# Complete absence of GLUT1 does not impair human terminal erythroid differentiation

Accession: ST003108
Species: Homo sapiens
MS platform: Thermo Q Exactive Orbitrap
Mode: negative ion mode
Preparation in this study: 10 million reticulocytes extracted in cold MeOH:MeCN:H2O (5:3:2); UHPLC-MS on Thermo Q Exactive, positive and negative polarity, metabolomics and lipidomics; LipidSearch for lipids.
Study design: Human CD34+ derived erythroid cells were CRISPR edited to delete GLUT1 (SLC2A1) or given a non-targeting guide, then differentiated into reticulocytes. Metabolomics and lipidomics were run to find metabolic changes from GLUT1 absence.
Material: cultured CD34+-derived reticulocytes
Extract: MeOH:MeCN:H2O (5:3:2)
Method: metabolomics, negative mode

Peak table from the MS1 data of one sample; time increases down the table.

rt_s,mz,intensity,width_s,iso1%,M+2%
188,643.577,1.0e4,10,-,-
188,135.944,9.7e3,4,-,-
188,755.526,9.0e3,6,-,-
188,734.476,8.6e3,10,-,-
188,399.251,8.3e3,5,-,-
188,299.149,8.3e3,3,-,-
188,83.929,8.1e3,5,-,-
188,161.044,8.0e3,4,-,-
188,599.544,3.4e4,2,51,-
188,216.012,1.1e4,13,-,-
188,596.347,9.3e3,15,-,-
188,159.101,7.1e3,6,-,-
189,821.566,2.0e4,10,-,-
189,768.516,1.7e4,15,-,-
189,135.044,9.5e3,11,-,-
189,729.625,8.6e3,2,-,-
189,844.563,8.2e3,5,-,-
189,215.128,6.9e3,3,-,-
189,297.279,1.7e4,5,-,-
189,465.358,1.4e4,1,-,-
189,825.504,8.2e3,3,-,-
189,116.900,6.9e3,3,-,-
190,271.118,7.0e3,9,-,-
190,142.943,6.8e3,4,-,-
190,436.283,1.4e4,13,-,-
190,313.165,9.5e3,15,-,-
190,155.000,9.2e3,5,-,-
190,571.436,9.0e3,3,-,-
190,128.931,7.5e3,3,-,-
190,823.644,6.8e3,4,-,-
190,241.144,6.3e3,3,-,-
190,357.122,6.8e3,3,-,-
191,243.123,9.8e3,5,-,-
191,159.029,8.1e3,4,-,-
191,145.086,6.1e3,4,-,-
191,454.273,9.2e3,10,-,-
191,130.049,7.3e3,3,-,-
191,669.297,6.4e3,3,-,-
192,819.551,1.4e4,17,-,-
192,295.264,1.3e4,4,-,-
192,136.963,9.1e3,2,-,-
192,742.500,1.2e4,12,-,-
192,216.012,9.9e3,2,-,-
192,443.258,8.6e3,3,-,-
192,279.233,6.9e3,3,-,-
192,84.027,6.8e3,9,-,-
192,341.269,5.7e3,4,-,-
192,593.392,5.6e3,5,-,-
193,145.049,8.9e3,11,-,-
193,572.327,7.8e3,3,-,-
193,683.949,6.6e3,4,-,-
193,572.462,2.0e4,5,-,-
193,116.961,1.1e4,23,-,-
193,715.610,1.0e4,7,-,-
193,679.965,9.5e3,5,-,-
193,573.310,9.1e3,5,-,-
193,823.580,9.1e3,14,-,-
193,726.496,8.8e3,3,-,-
193,551.362,8.0e3,4,-,-
193,720.150,7.2e3,8,-,-
193,539.325,6.5e3,5,-,-
193,513.363,1.7e4,9,-,-
193,161.044,8.9e3,3,-,-
193,847.581,8.0e3,5,-,-
193,118.028,7.8e3,5,-,-
193,112.998,7.4e3,2,-,-
193,818.548,7.3e3,3,-,-
194,366.221,1.5e4,18,-,-
194,498.092,9.5e3,5,-,-
194,128.931,8.3e3,2,-,-
194,344.173,8.3e3,6,-,-
194,594.509,7.4e3,3,-,-
194,570.465,5.5e4,5,40,-
194,580.494,3.1e4,4,59,-
194,594.374,2.3e4,23,-,-
194,597.484,2.2e4,4,-,-
194,271.228,1.7e4,32,-,-
194,824.577,1.1e4,16,-,-
194,673.458,9.5e3,2,-,-
194,807.586,9.4e3,10,-,-
194,707.575,9.2e3,11,-,-
194,888.467,8.2e3,5,-,-
194,849.596,7.9e3,2,-,-
194,240.064,7.2e3,5,-,-
194,369.300,6.5e3,2,-,-
194,597.368,2.0e4,14,-,-
194,692.973,1.8e4,5,-,-
194,116.893,1.1e4,26,-,-
194,797.553,1.0e4,15,-,-
194,273.134,9.7e3,18,-,-
194,586.531,9.7e3,2,-,-
194,135.044,9.5e3,2,-,-
194,849.478,8.1e3,9,-,-
194,116.900,7.0e3,2,-,-
195,462.299,2.0e4,13,-,-
195,141.922,9.7e3,11,-,-
195,854.591,8.9e3,9,-,-
195,645.130,8.6e3,13,-,-
195,828.574,8.5e3,11,-,-
195,243.123,7.4e3,3,-,-
195,191.107,1.6e4,23,-,-
195,299.259,1.0e4,3,-,-
195,127.039,8.4e3,8,-,-
195,113.925,7.9e3,14,-,-
195,73.028,6.9e3,3,-,-
196,535.351,9.8e3,15,-,-
196,704.597,9.2e3,38,-,-
196,845.566,6.6e3,3,-,-
196,823.645,8.4e3,4,-,-
196,351.072,8.1e3,6,-,-
196,726.496,7.9e3,2,-,-
196,150.001,7.5e3,2,-,-
196,259.118,6.8e3,5,-,-
196,136.897,2.7e4,5,-,-
196,806.583,1.1e4,9,-,-
196,299.149,1.0e4,2,-,-
196,551.197,7.4e3,3,-,-
196,331.284,5.6e3,3,-,-
196,112.039,5.0e3,5,-,-
197,712.986,4.1e4,5,-,-
197,862.432,2.7e4,20,67,-
197,671.949,2.5e4,2,-,-
197,570.330,1.7e4,3,-,-
197,295.264,1.3e4,3,-,-
197,704.471,1.3e4,9,-,-
197,687.472,1.1e4,9,-,-
197,683.447,9.7e3,9,-,-
197,327.180,9.4e3,14,-,-
197,818.590,9.3e3,12,-,-
197,256.846,9.2e3,15,-,-
197,562.351,8.9e3,5,-,-
197,238.912,8.8e3,10,-,-
197,399.251,8.0e3,6,-,-
197,750.524,7.6e3,3,-,-
197,166.013,9.8e3,17,-,-
197,159.918,9.5e3,11,-,-
197,132.922,9.1e3,22,-,-
197,796.512,7.3e3,11,-,-
198,159.101,8.8e3,7,-,-
198,90.026,7.1e3,4,-,-
198,742.501,6.2e3,4,-,-
198,369.301,1.4e4,4,-,-
198,115.002,9.3e3,9,-,-
199,202.969,7.2e3,3,-,-
199,119.931,1.1e4,47,-,-
199,771.573,8.1e3,7,-,-
199,73.028,6.4e3,3,-,-
199,221.081,6.3e3,4,-,-
199,216.012,8.2e3,2,-,-
199,97.064,8.1e3,12,-,-
199,241.108,7.4e3,4,-,-
199,127.039,6.8e3,4,-,-
200,198.063,8.8e3,6,-,-
200,145.086,8.0e3,7,-,-
200,367.358,7.0e3,13,-,-
200,691.463,6.8e3,2,-,-
201,168.988,2.3e4,9,-,-
201,71.012,2.0e4,30,-,-
201,116.961,1.1e4,11,-,-
201,150.888,8.7e3,5,-,-
201,96.007,8.1e3,8,-,-
201,219.087,7.3e3,4,-,-
201,183.101,7.3e3,5,-,-
201,678.454,6.7e3,3,-,-
201,131.034,6.6e3,3,-,-
201,224.032,5.4e3,4,-,-
201,195.044,1.0e4,15,-,-
201,231.087,9.3e3,6,-,-
201,368.265,5.3e4,46,-,-
201,706.572,2.6e4,4,-,-
201,174.886,2.2e4,8,-,-
201,307.194,2.0e4,40,-,-
201,745.138,1.1e4,8,-,-
201,158.125,1.1e4,23,-,-
201,83.929,1.0e4,13,-,-
201,240.081,1.0e4,4,-,-
201,158.081,1.0e4,5,-,-
201,239.128,9.9e3,5,-,-
201,718.988,9.7e3,4,-,-
201,255.087,9.6e3,6,-,-
201,197.013,9.2e3,4,-,-
201,849.596,8.9e3,9,-,-
201,199.133,8.7e3,6,-,-
201,257.103,7.6e3,5,-,-
201,191.073,7.1e3,7,-,-
201,271.118,6.7e3,4,-,-
201,420.152,6.4e3,4,-,-
202,353.342,1.3e4,7,-,-
202,313.164,1.2e4,19,-,-
202,876.505,9.7e3,9,-,-
202,787.532,8.2e3,4,-,-
202,181.024,7.5e3,5,-,-
202,847.582,6.9e3,3,-,-
202,807.587,6.6e3,5,-,-
202,155.000,9.9e3,13,-,-
202,125.059,7.5e3,7,-,-
202,99.044,7.2e3,8,-,-
202,287.113,7.0e3,4,-,-
203,100.966,3.1e4,49,-,-
203,110.974,1.8e4,21,-,-
